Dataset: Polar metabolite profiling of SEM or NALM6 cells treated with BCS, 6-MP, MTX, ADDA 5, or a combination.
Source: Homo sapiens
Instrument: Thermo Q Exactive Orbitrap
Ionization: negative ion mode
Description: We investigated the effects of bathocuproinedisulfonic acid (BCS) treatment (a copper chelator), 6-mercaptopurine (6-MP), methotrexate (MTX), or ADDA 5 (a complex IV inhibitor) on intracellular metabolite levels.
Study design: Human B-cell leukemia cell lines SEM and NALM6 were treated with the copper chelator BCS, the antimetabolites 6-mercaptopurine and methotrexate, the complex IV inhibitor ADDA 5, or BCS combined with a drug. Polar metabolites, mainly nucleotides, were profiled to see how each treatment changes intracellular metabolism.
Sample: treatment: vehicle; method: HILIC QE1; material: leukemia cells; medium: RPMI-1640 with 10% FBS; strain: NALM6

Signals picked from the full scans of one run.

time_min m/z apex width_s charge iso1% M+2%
2.34 126.996 5.2e6 6 - - -
2.34 279.993 5.2e6 5 1 10 -
2.34 491.107 4.9e6 8 1 21 -
2.34 123.057 4.4e6 10 - - -
2.34 153.023 3.3e6 6 - - -
2.34 143.980 3.0e6 10 - - -
2.34 259.034 2.9e6 5 1 11 -
2.34 123.020 2.9e6 13 - - -
2.34 176.035 2.9e6 8 - - -
2.34 201.973 2.9e6 13 - - -
2.34 560.993 2.8e6 7 1 26 11
2.34 413.954 2.2e6 9 1 21 15
2.34 165.031 2.1e6 8 - - -
2.34 175.025 1.9e6 11 - - -
2.34 219.078 1.8e6 13 - - -
2.34 128.993 1.7e6 6 - - -
2.34 339.084 1.7e6 10 1 16 -
2.34 338.100 1.6e6 10 - - -
2.34 119.025 1.6e6 11 - - -
2.34 229.023 1.5e6 7 - - -
2.34 534.047 1.4e6 5 1 29 -
2.34 260.050 1.4e6 11 1 18 -
2.34 136.028 1.2e6 8 - - -
2.34 154.981 1.2e6 11 - - -
2.34 210.041 1.1e6 6 - - -
2.34 373.992 1.1e6 4 - - -
2.34 326.976 1.1e6 4 - - -
2.34 207.012 9.5e5 6 - - -
2.34 207.078 9.5e5 11 - - -
2.34 258.008 9.3e5 4 - - -
2.34 197.057 9.1e5 8 - - -
2.34 153.031 8.8e5 13 - - -
2.34 480.976 8.7e5 3 - - -
2.34 340.068 8.6e5 4 - - -
2.34 438.992 8.5e5 5 1 29 -
2.34 183.013 8.5e5 48 - - -
2.34 577.144 8.2e5 11 1 35 -
2.34 193.026 8.1e5 11 - - -
2.34 108.046 7.9e5 8 - - -
2.34 172.052 7.7e5 11 - - -
2.34 396.961 7.5e5 3 - - -
2.34 183.041 7.5e5 8 - - -
2.34 312.997 7.3e5 9 - - -
2.34 111.020 7.1e5 29 - - -
2.34 247.073 7.1e5 5 - - -
2.34 222.000 6.7e5 8 - - -
2.34 201.982 6.4e5 5 - - -
2.34 108.033 6.3e5 11 - - -
2.34 152.035 6.3e5 53 - - -
2.34 198.004 6.0e5 35 - - -
2.34 233.972 6.0e5 2 - - -
2.34 177.067 5.9e5 13 - - -
2.34 385.035 5.7e5 4 - - -
2.34 618.116 5.6e5 8 - - -
2.34 602.121 5.6e5 13 - - -
2.34 279.017 5.4e5 4 - - -
2.34 330.002 5.3e5 5 - - -
2.34 524.071 5.3e5 4 - - -
2.34 476.078 5.3e5 19 - - -
2.34 175.051 5.3e5 13 - - -
2.34 513.068 5.2e5 5 - - -
2.34 285.995 5.2e5 4 - - -
2.34 239.031 5.1e5 3 - - -
2.34 129.092 5.0e5 8 - - -
2.34 166.054 4.6e5 8 - - -
2.34 229.977 4.5e5 4 - - -
2.37 197.003 7.7e5 35 - - -
2.37 198.041 5.6e5 10 - - -
2.39 117.019 1.0e6 19 - - -
2.39 263.068 7.6e5 10 1 20 -
2.42 128.035 4.4e6 89 - - -
2.42 272.051 4.0e6 10 1 15 5
2.42 177.031 3.7e6 8 - - -
2.42 278.013 3.6e6 10 - - -
2.42 255.233 2.5e6 11 - - -
2.42 80.965 2.3e6 11 - - -
2.42 324.019 2.1e6 10 1 21 -
2.42 168.013 2.0e6 21 - - -
2.42 380.057 1.6e6 11 1 24 -
2.42 820.573 1.5e6 10 1 46 -
2.42 204.078 1.1e6 10 - - -
2.42 290.061 1.1e6 11 - - -
2.42 106.041 1.1e6 30 - - -
2.42 192.067 9.4e5 10 - - -
2.42 250.018 8.3e5 6 - - -
2.42 846.588 7.7e5 11 - - -
2.42 145.014 7.2e5 18 - - -
2.42 792.542 7.2e5 11 - - -
2.42 293.079 6.6e5 5 - - -
2.42 322.003 6.2e5 6 - - -
2.42 103.030 6.1e5 13 - - -
2.42 163.077 6.0e5 34 - - -
2.42 219.041 6.0e5 13 - - -
2.42 158.986 6.0e5 11 - - -
2.42 818.557 5.6e5 8 - - -
2.42 135.067 5.3e5 11 - - -
2.42 235.019 4.6e5 6 - - -
2.42 81.046 4.4e5 24 - - -
2.45 105.019 2.1e6 80 - - -
2.47 115.004 1.4e6 38 - - -
2.50 161.036 3.3e6 8 - - -
2.53 272.051 3.7e6 8 - - -
2.53 591.159 2.2e6 14 - - -
2.53 380.057 1.2e6 8 - - -
2.53 292.987 5.1e5 8 - - -
2.58 337.992 6.0e6 4 1 15 7
2.58 163.052 5.9e6 16 1 9 -
2.58 290.991 5.1e6 4 1 10 -
2.58 193.062 4.7e6 16 - - -
2.58 183.995 4.3e6 13 - - -
2.58 147.057 3.3e6 26 1 8 -
2.58 426.955 2.9e6 5 1 16 3
2.58 138.002 2.7e6 14 - - -
2.58 190.055 2.5e6 16 - - -
2.58 410.961 2.5e6 5 - - -
2.58 764.971 2.1e6 8 1 35 21
2.58 545.045 2.0e6 5 - - -
2.58 306.020 1.9e6 8 1 12 2
2.58 620.041 1.8e6 8 1 26 -
2.58 407.002 1.8e6 8 1 19 -
2.58 353.100 1.6e6 4 - - -
2.58 222.982 1.6e6 5 - - -
2.58 235.073 1.5e6 4 - - -
2.58 191.047 1.5e6 14 - - -
2.58 245.972 1.4e6 5 1 5 -
2.58 284.024 1.3e6 5 1 5 -
2.58 192.054 1.1e6 14 - - -
2.58 217.062 1.0e6 14 - - -
2.58 293.079 1.0e6 4 - - -
2.58 151.981 1.0e6 13 - - -
2.58 275.068 9.2e5 4 - - -
2.58 378.041 9.1e5 8 1 24 -
2.58 416.096 8.4e5 8 - - -
2.58 350.009 8.1e5 4 1 4 -
2.58 592.163 7.4e5 4 - - -
2.58 577.090 6.8e5 8 1 31 -
2.58 605.972 6.6e5 8 1 15 9
2.58 101.061 6.3e5 21 - - -
2.58 398.969 5.8e5 4 - - -
2.58 263.068 5.7e5 8 - - -
2.58 444.977 5.5e5 5 - - -
2.58 548.063 5.4e5 8 - - -
2.58 736.089 5.4e5 8 - - -
2.58 747.052 4.9e5 8 - - -
2.58 265.083 4.7e5 8 - - -
2.58 216.993 4.6e5 13 - - -
2.60 449.013 1.5e6 5 - - -
2.60 245.057 5.3e5 8 - - -
2.61 310.003 1.8e6 4 - - -
2.61 232.988 4.8e5 5 - - -
2.63 87.009 6.4e5 50 - - -
2.66 310.004 5.0e6 3 1 12 5
2.66 237.052 5.0e6 3 - - -
2.66 337.992 4.6e6 3 - - -
2.66 290.991 4.5e6 3 - - -
2.66 171.999 4.2e6 11 - - -
2.66 272.051 3.6e6 3 - - -
2.66 545.046 3.1e6 3 1 25 -
2.66 426.955 2.9e6 3 - - -
2.66 410.961 2.8e6 3 1 15 10
2.66 255.234 2.5e6 3 - - -
2.66 185.003 2.5e6 14 - - -
2.66 522.084 2.2e6 3 1 25 -
2.66 226.018 2.1e6 3 1 18 -
2.66 449.013 2.1e6 3 1 18 -
2.66 250.018 1.9e6 4 - - -
2.66 338.100 1.9e6 8 1 20 -
2.66 222.982 1.9e6 3 - - -
2.66 352.992 1.8e6 4 - - -
2.66 353.100 1.7e6 3 1 17 -
2.66 306.020 1.7e6 3 - - -
2.66 261.938 1.5e6 3 - - -
2.66 153.067 1.5e6 13 - - -
2.66 266.013 1.5e6 4 1 3 -
2.66 265.029 1.4e6 4 - - -
2.66 820.573 1.3e6 8 - - -
2.66 283.265 1.3e6 3 - - -
2.66 284.024 1.2e6 3 - - -
2.66 195.078 1.2e6 10 - - -
2.66 468.019 1.2e6 3 - - -
2.66 443.095 1.2e6 4 - - -
2.66 242.177 1.1e6 3 - - -
2.66 293.177 1.0e6 3 - - -
2.66 309.019 1.0e6 4 1 26 -
2.66 422.998 1.0e6 3 - - -
2.66 295.040 9.4e5 4 - - -
2.66 293.079 9.3e5 3 - - -
2.66 236.068 9.2e5 4 - - -
2.66 275.068 8.4e5 3 - - -
2.66 350.046 7.8e5 4 - - -
2.66 225.052 7.5e5 7 - - -
2.66 236.003 7.3e5 3 - - -
2.66 323.089 7.2e5 4 - - -
2.66 113.025 6.9e5 11 - - -
2.66 128.009 6.0e5 8 - - -
2.66 234.089 5.5e5 4 - - -
2.66 491.885 5.5e5 4 - - -
2.66 403.964 5.2e5 5 - - -
2.66 358.022 5.0e5 4 - - -
2.66 394.072 4.9e5 6 - - -
2.66 692.993 4.8e5 7 - - -
2.66 351.084 4.8e5 4 - - -
2.66 415.007 4.7e5 5 - - -
2.66 557.045 4.5e5 5 - - -
2.66 265.083 4.5e5 3 - - -
2.66 177.067 4.5e5 8 - - -
2.69 181.062 6.0e6 16 - - -
2.69 209.057 4.7e6 13 - - -
2.69 123.999 4.5e6 14 - - -
2.69 167.989 4.1e6 18 - - -
2.69 148.994 3.0e6 13 - - -
2.69 179.046 2.2e6 16 - - -
2.69 164.989 2.0e6 13 - - -
2.69 126.012 1.6e6 11 - - -
2.69 183.984 1.2e6 13 - - -
2.69 134.047 9.1e5 19 - - -
2.72 490.882 2.7e6 4 - - -
2.72 245.972 2.1e6 3 1 9 -
2.72 229.959 1.5e6 3 - - -
2.72 368.966 7.0e5 11 - - -
2.72 233.972 6.4e5 4 - - -
2.72 226.036 5.6e5 4 - - -
2.72 400.947 5.2e5 4 - - -
2.72 492.878 5.1e5 4 - - -
2.72 533.993 4.5e5 4 - - -
2.72 384.964 4.4e5 4 - - -
2.74 76.988 3.7e6 5 - - -
2.74 103.004 1.0e6 6 - - -
2.80 121.030 5.9e6 6 - - -
2.80 193.008 5.2e6 6 - - -
2.80 339.030 4.5e6 5 - - -
2.80 106.996 3.8e6 8 - - -
2.80 136.004 3.0e6 8 - - -
2.80 229.959 3.0e6 3 - - -
2.80 442.933 2.6e6 5 - - -
2.80 237.052 2.1e6 4 - - -
2.80 392.987 2.1e6 4 1 14 -
2.80 245.972 1.8e6 4 - - -
2.80 83.014 1.6e6 6 - - -
2.80 322.981 1.5e6 4 1 18 13
2.80 222.982 1.3e6 4 - - -
2.80 170.010 1.2e6 10 - - -
2.80 144.030 1.0e6 8 - - -
2.80 253.047 9.5e5 5 - - -
2.80 293.177 8.9e5 4 - - -
2.80 219.042 6.8e5 11 - - -
2.80 122.036 6.7e5 5 - - -
2.80 242.177 6.6e5 4 - - -
2.80 184.979 5.6e5 16 - - -
2.80 101.025 5.6e5 56 - - -
2.80 84.009 5.5e5 10 - - -
2.80 354.030 5.4e5 11 1 10 -
2.80 96.960 5.3e5 8 - - -
2.80 226.036 4.7e5 4 - - -
2.80 126.986 4.5e5 13 - - -
2.84 353.050 9.5e5 11 1 20 -
2.85 229.959 2.3e6 3 - - -
2.90 103.004 9.0e5 8 - - -
2.90 174.017 7.6e5 8 - - -
2.90 138.002 5.3e5 10 - - -
2.92 364.062 6.0e6 3 - - -
2.92 259.985 4.4e6 3 - - -
2.92 381.982 3.3e6 3 - - -
2.92 245.972 3.2e6 3 - - -
2.92 274.003 3.0e6 3 - - -
2.92 229.959 2.6e6 3 - - -
2.92 346.051 1.2e6 6 - - -
2.92 350.976 9.5e5 3 - - -
2.92 302.061 8.2e5 6 - - -
2.98 154.015 3.2e6 13 - - -
2.98 109.041 3.0e6 13 - - -
2.98 255.063 2.7e6 4 - - -
2.98 426.907 2.5e6 13 - - -
2.98 121.030 2.4e6 6 - - -
2.98 163.051 2.2e6 13 - - -
2.98 380.056 2.2e6 4 1 14 -
2.98 426.914 2.1e6 5 - - -
2.98 255.233 2.1e6 5 - - -
2.98 137.036 2.0e6 14 - - -
2.98 181.062 1.9e6 13 - - -
2.98 168.013 1.9e6 13 - - -
2.98 340.014 1.8e6 8 - - -
2.98 193.062 1.8e6 13 - - -
2.98 441.079 1.8e6 8 1 24 -
2.98 170.010 1.7e6 5 - - -
2.98 237.052 1.7e6 4 - - -
2.98 106.041 1.6e6 6 - - -
2.98 148.994 1.6e6 6 - - -
2.98 335.017 1.5e6 3 - - -
2.98 152.047 1.5e6 6 - - -
2.98 392.987 1.4e6 5 - - -
2.98 149.036 1.4e6 13 - - -
2.98 426.962 1.4e6 13 - - -
2.98 443.095 1.3e6 10 - - -
2.98 179.046 1.3e6 8 - - -
2.98 370.036 1.3e6 13 - - -
2.98 151.994 1.3e6 13 - - -
2.98 198.986 1.2e6 13 - - -
2.98 226.018 1.2e6 3 - - -
2.98 364.992 1.0e6 5 - - -
2.98 426.977 9.9e5 13 - - -
2.98 339.030 9.6e5 5 - - -
2.98 230.995 7.6e5 5 - - -
2.98 293.176 7.4e5 12 - - -
2.98 266.013 7.3e5 5 - - -
2.98 263.067 7.3e5 5 - - -
2.98 310.003 7.1e5 11 - - -
2.98 380.985 6.8e5 13 - - -
2.98 291.009 6.6e5 13 - - -
2.98 462.900 6.6e5 10 - - -
2.98 150.044 6.5e5 6 - - -
2.98 409.083 6.5e5 5 - - -
2.98 341.099 6.5e5 8 - - -
2.98 244.946 6.2e5 5 - - -
2.98 335.947 6.0e5 13 - - -
2.98 275.014 6.0e5 12 - - -
2.98 253.047 5.9e5 5 - - -
2.98 246.990 5.8e5 8 - - -
2.98 436.001 5.8e5 5 - - -
2.98 267.063 5.7e5 5 - - -
2.98 334.999 5.7e5 4 - - -
2.98 430.941 5.4e5 5 - - -
2.98 311.089 5.3e5 13 - - -
2.98 314.102 5.3e5 13 - - -
2.98 251.068 5.0e5 5 - - -
2.98 382.985 4.9e5 5 - - -
2.98 278.013 4.9e5 8 - - -
2.98 376.062 4.5e5 5 - - -
2.98 323.981 4.5e5 12 - - -
2.98 339.084 4.5e5 5 - - -
3.03 490.954 1.7e6 8 - - -
3.03 414.920 9.1e5 10 - - -
3.03 295.964 6.9e5 13 - - -
3.06 151.051 6.8e6 13 - - -
3.06 153.007 6.0e6 13 - - -
3.06 124.987 1.5e6 10 - - -
3.06 302.967 1.5e6 7 - - -
3.06 175.025 1.3e6 13 - - -
3.06 89.024 9.3e5 8 - - -
3.06 364.062 9.0e5 13 - - -
3.06 242.176 8.2e5 11 - - -
3.06 163.077 7.9e5 6 - - -
3.06 291.950 7.3e5 12 - - -
3.06 117.019 6.7e5 8 - - -
3.06 231.051 6.6e5 8 - - -
3.06 293.953 6.4e5 11 - - -
3.06 97.983 5.1e5 6 - - -
3.06 240.997 4.9e5 5 - - -
3.08 382.948 7.1e6 9 1 13 10
3.08 321.985 4.8e6 8 1 15 -
3.08 430.929 1.9e6 13 1 24 -
3.08 237.052 1.5e6 8 - - -
3.08 412.956 1.3e6 29 - - -
3.09 154.985 4.0e6 6 - - -
3.09 113.960 3.2e6 10 - - -
3.09 92.014 2.8e6 6 - - -
3.09 95.014 2.4e6 6 - - -
3.09 126.986 2.3e6 10 - - -
3.09 183.078 2.0e6 6 - - -
3.09 111.986 2.0e6 6 - - -
3.09 84.975 1.9e6 6 - - -
3.09 92.998 1.8e6 6 - - -
3.09 212.965 1.5e6 6 - - -
3.09 197.977 1.4e6 6 - - -
3.09 98.991 1.4e6 6 - - -
3.09 200.974 1.2e6 6 - - -
3.09 94.996 1.2e6 6 - - -
3.09 183.000 1.2e6 8 - - -
3.09 133.041 1.1e6 11 - - -
3.09 139.981 1.1e6 6 - - -
3.09 111.990 9.8e5 6 - - -
3.09 79.019 9.5e5 6 - - -
3.09 185.961 9.4e5 6 - - -
3.09 143.958 8.8e5 8 - - -
3.09 166.051 7.7e5 10 - - -
3.09 190.970 6.0e5 6 - - -
3.09 154.996 5.6e5 10 - - -
3.09 81.976 5.1e5 6 - - -
3.09 108.009 4.7e5 6 - - -
3.09 107.014 4.5e5 6 - - -
3.11 155.993 7.3e6 8 - - -
3.11 227.005 6.9e6 3 - - -
3.11 193.008 6.8e6 6 - - -
3.11 155.976 6.5e6 11 - - -
3.11 217.987 6.3e6 6 - - -
3.11 290.980 6.3e6 3 1 12 -
3.11 291.957 5.2e6 3 - - -
3.11 213.992 5.1e6 6 - - -
3.11 154.981 4.8e6 11 - - -
3.11 216.979 4.7e6 5 - - -
3.11 244.974 4.4e6 3 - - -
3.11 170.995 4.2e6 6 - - -
3.11 185.969 4.1e6 10 - - -
3.11 255.063 3.8e6 7 1 27 -
3.11 261.966 3.8e6 2 - - -
3.11 108.975 3.7e6 10 - - -
3.11 164.018 3.7e6 8 - - -
3.11 211.073 3.6e6 10 - - -
3.11 172.023 3.4e6 6 - - -
3.11 261.959 3.2e6 3 - - -
